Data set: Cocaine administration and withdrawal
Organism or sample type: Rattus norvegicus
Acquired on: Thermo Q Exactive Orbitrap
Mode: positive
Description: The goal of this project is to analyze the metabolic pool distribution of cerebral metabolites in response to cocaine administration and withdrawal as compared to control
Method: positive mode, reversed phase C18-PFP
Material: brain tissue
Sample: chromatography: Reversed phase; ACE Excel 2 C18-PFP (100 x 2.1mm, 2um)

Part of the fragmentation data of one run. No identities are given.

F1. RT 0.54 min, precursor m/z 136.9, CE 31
81.2:23
89.2:3
90.1:4
91.1:7
93.1:16
95.2:35
100.1:5
101.2:4
103.2:3
104.1:2
107.2:3
108.0:23
109.1:22
113.0:3
115.9:5
116.9:2
118.0:100
119.1:44
120.0:4
121.2:3
128.6:4
137.0:4

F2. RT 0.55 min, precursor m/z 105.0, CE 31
87.2:100

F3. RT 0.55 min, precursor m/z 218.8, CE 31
200.9:100
218.8:5

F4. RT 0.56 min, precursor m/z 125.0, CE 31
69.1:4
81.1:7
82.2:2
84.0:5
85.1:66
87.4:2
91.0:2
92.8:1
95.2:4
96.3:5
97.1:24
98.2:17
101.7:4
103.2:3
105.7:1
107.1:5
108.3:2
110.2:2
114.2:2
115.1:100
115.7:11
117.0:1

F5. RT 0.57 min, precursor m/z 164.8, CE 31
105.2:3
107.1:6
108.1:6
109.2:3
117.1:4
118.0:29
119.0:7
121.1:16
122.0:5
123.2:16
131.0:7
132.0:72
133.0:15
134.1:40
135.1:5
136.1:12
137.1:13
146.0:100
147.0:79
148.0:4
150.0:5
165.0:7

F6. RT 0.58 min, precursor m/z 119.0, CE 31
101.0:100
119.0:3

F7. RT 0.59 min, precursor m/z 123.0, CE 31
53.2:2
57.0:18
60.9:4
63.0:2
67.1:14
75.2:2
76.2:7
79.0:55
80.5:14
81.2:100
93.5:5
94.1:21
95.1:94
96.1:12
102.9:2
104.2:44
105.3:9
107.2:3
112.3:6
114.7:16
123.1:37

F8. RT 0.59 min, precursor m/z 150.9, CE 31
91.2:1
93.2:1
105.2:1
107.1:13
109.2:9
118.1:1
122.1:2
123.2:12
126.9:8
132.0:9
133.0:100
134.2:1

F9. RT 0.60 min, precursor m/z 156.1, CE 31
95.1:2
110.1:100
111.1:2

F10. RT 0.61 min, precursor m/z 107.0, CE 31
79.2:3
86.8:1
88.4:19
89.1:100
107.1:14

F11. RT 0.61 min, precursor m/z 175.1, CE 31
60.1:50
70.1:6
72.2:1
112.1:4
113.2:1
114.2:3
115.2:3
116.1:47
130.1:38
140.1:2
157.1:76
158.2:100
159.1:1

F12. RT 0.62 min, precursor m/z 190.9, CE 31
123.0:100

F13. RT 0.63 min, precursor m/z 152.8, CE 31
60.2:18
69.5:21
85.0:19
92.4:20
95.0:18
107.1:32
108.3:27
109.3:36
110.8:23
122.3:26
123.7:57
125.3:53
134.5:22
135.2:100
136.1:16

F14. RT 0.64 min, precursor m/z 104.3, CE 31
58.1:1
60.1:100
61.4:2
86.2:2
104.2:35

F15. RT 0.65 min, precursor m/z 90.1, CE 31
72.0:100

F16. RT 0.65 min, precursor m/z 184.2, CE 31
60.2:13
71.1:2
86.1:100
87.2:5
125.0:26
166.0:4

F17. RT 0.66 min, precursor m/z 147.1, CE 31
101.1:1
102.2:2
130.1:100

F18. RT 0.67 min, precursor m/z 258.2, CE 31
104.1:100
105.2:2

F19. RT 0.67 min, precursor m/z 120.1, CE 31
74.1:98
102.1:100

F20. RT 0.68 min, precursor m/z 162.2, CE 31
60.1:88
61.3:4
85.0:7
102.3:32
103.1:100
104.1:5
144.2:1

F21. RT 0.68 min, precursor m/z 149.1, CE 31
84.2:1
102.1:19
103.2:2
130.1:100
131.1:11

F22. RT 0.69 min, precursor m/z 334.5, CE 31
99.0:6
109.1:2
127.1:1
145.1:2
148.1:1
155.1:3
163.2:5
172.1:2
173.1:21
243.1:7
261.1:100
280.1:1
317.1:1

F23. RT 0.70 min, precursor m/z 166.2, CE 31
56.2:7
74.1:33
75.1:100
76.1:1
100.2:1
102.1:3
120.0:3
131.1:8
148.0:7
149.0:75

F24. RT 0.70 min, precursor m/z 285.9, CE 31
90.2:1
268.0:100

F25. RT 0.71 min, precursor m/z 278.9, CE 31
134.2:1
145.1:2
149.0:2
163.1:1
181.0:1
203.1:1
204.5:1
205.2:3
221.2:12
225.1:1
243.2:3
260.9:100

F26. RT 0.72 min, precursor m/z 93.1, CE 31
57.2:7
75.1:100

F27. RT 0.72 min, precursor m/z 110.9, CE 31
55.3:4
57.4:3
64.1:2
66.7:2
68.1:22
69.3:27
70.3:2
73.1:5
80.1:2
82.1:23
83.1:74
83.7:9
92.3:5
93.2:100
94.0:6
95.1:13
101.2:53
111.1:11

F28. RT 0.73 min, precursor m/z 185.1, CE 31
57.2:1
75.1:3
93.1:100

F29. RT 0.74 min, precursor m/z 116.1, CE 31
70.1:100
71.2:2
116.2:1

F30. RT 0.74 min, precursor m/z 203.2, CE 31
70.1:5
71.1:1
88.1:34
89.1:1
114.2:2
115.2:6
116.1:54
117.1:4
133.1:3
141.1:1
158.1:100
159.2:8
172.1:4
185.1:4
186.2:3
203.4:1

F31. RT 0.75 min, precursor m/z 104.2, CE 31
58.2:17
86.1:100
86.9:2

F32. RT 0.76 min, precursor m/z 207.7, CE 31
70.3:5
88.2:100
103.2:9
123.3:4
126.0:4
133.2:15
134.2:15
147.0:9
148.2:4
159.1:9
160.0:5
161.2:8
162.1:25
162.9:4
164.1:17
171.2:6
172.2:4
179.1:11
180.1:9
189.1:39
190.0:35
191.0:4

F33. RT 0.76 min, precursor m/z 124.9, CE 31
55.6:2
57.0:5
68.2:31
69.1:13
79.2:3
81.2:45
82.2:55
83.4:19
84.2:35
85.3:5
87.5:9
89.3:8
94.2:2
95.2:12
96.3:19
97.2:100
98.2:11
106.3:39
107.1:60
108.1:11
109.1:63
125.1:30

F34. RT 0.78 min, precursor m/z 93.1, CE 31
57.1:7
75.2:100

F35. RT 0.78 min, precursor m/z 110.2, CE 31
67.3:3
68.3:2
73.3:1
81.4:1
82.1:3
83.4:2
93.1:100
101.2:25
110.0:1

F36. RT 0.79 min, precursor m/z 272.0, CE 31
93.1:6
254.9:100

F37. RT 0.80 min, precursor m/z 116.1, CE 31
70.1:100
116.2:2

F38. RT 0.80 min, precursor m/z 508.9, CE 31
162.8:2
171.2:2
207.9:1
254.5:20
255.1:100
325.0:11
346.0:6
347.0:8
382.8:1
416.1:28
416.9:25
422.3:1
490.2:1
497.2:1

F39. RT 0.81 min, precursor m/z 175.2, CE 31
70.1:4
112.1:100
113.1:1
115.1:3
116.2:3
129.0:79
130.1:1
139.4:1
140.0:2
157.1:26
158.2:4

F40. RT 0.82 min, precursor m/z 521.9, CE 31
163.0:1
324.9:74
342.2:4
342.8:13
485.0:1
485.8:11
486.7:100
503.6:2
504.6:13

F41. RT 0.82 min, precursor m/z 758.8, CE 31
251.0:11
252.8:11
264.7:47
281.2:39
282.1:14
325.3:43
405.0:11
429.3:16
430.3:100
493.1:20
595.2:41
596.6:18
665.2:12

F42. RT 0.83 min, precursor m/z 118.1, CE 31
72.1:1
100.1:18
101.1:100

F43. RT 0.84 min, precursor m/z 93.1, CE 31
57.1:7
75.2:100

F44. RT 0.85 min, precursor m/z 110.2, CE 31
67.1:2
68.0:2
81.1:5
82.2:6
93.1:100
110.1:2

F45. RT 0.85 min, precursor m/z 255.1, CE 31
123.1:100

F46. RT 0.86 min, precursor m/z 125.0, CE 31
55.3:2
57.1:4
67.3:2
68.1:6
69.2:4
70.0:2
79.0:3
80.2:2
81.1:14
82.1:8
83.1:2
90.3:1
93.0:5
95.3:5
96.3:25
97.1:61
98.1:2
106.0:27
107.1:100
108.1:8
115.7:3
125.2:6

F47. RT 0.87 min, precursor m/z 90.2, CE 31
59.8:3
61.5:24
62.3:14
72.1:100
73.2:5

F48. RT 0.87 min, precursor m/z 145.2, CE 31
85.1:100
86.1:6
99.1:5
103.2:5
127.1:52

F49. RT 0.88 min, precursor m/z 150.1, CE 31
62.2:4
87.1:3
90.1:11
91.2:4
94.2:7
100.2:3
103.2:13
104.3:6
105.1:12
106.1:4
107.2:14
108.1:4
109.1:11
121.2:13
122.2:9
123.1:36
130.0:7
131.1:97
132.0:100
133.0:91
141.3:5
150.2:94

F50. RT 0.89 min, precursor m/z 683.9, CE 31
238.5:3
284.9:2
325.0:30
341.1:6
355.1:7
382.2:3
429.2:14
443.9:2
486.6:100
487.3:3
504.7:2
525.4:2
548.8:3
553.9:5
586.0:2
602.1:3
612.5:3
639.2:3
648.8:67
665.2:5
665.8:5
667.0:16

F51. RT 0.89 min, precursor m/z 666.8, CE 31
238.2:14
326.1:14
333.3:36
342.3:10
383.8:15
426.2:16
492.1:100
535.4:14
576.2:21
585.9:23
605.9:20
616.2:45
648.6:32

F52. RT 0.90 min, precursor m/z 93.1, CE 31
57.1:8
75.2:100

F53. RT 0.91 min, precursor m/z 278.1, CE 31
260.1:100

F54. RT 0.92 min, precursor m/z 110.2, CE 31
67.1:9
68.1:6
68.8:1
81.2:2
82.1:16
83.2:7
90.2:1
91.1:1
93.1:100
95.2:3

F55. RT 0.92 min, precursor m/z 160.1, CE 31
55.2:1
60.1:75
61.2:1
83.1:6
101.1:100
102.2:3
141.1:1
142.2:2
143.1:2

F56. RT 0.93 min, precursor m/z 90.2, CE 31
61.8:52
72.1:100
73.2:7
90.2:2

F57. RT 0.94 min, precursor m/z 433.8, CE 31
255.0:30
324.9:14
345.2:1
352.6:2
353.3:9
390.1:2
415.1:6
415.9:4
416.7:100
417.6:1

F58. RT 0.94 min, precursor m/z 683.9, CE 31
270.9:4
324.9:58
341.1:4
342.8:5
355.2:1
367.2:1
385.0:1
428.3:1
429.2:6
475.8:1
485.5:2
486.6:100
502.6:1
504.1:1
504.9:3
510.3:1
562.3:1
622.1:2
637.9:2
648.1:16
648.8:44
666.7:9

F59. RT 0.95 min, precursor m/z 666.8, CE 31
401.2:15
443.9:41
445.7:20
450.7:54
464.4:27
535.8:13
561.2:100
576.4:19
648.6:30

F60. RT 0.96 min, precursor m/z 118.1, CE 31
72.1:100

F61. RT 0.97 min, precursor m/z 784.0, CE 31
270.9:5
288.5:2
289.1:4
324.9:100
342.8:3
450.4:2
451.1:1
485.9:12
486.7:72
504.5:7
648.0:2
648.8:15
666.7:7

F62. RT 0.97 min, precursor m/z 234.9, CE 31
72.1:3
118.1:100
179.2:2
217.0:7

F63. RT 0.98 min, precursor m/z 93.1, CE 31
75.2:100
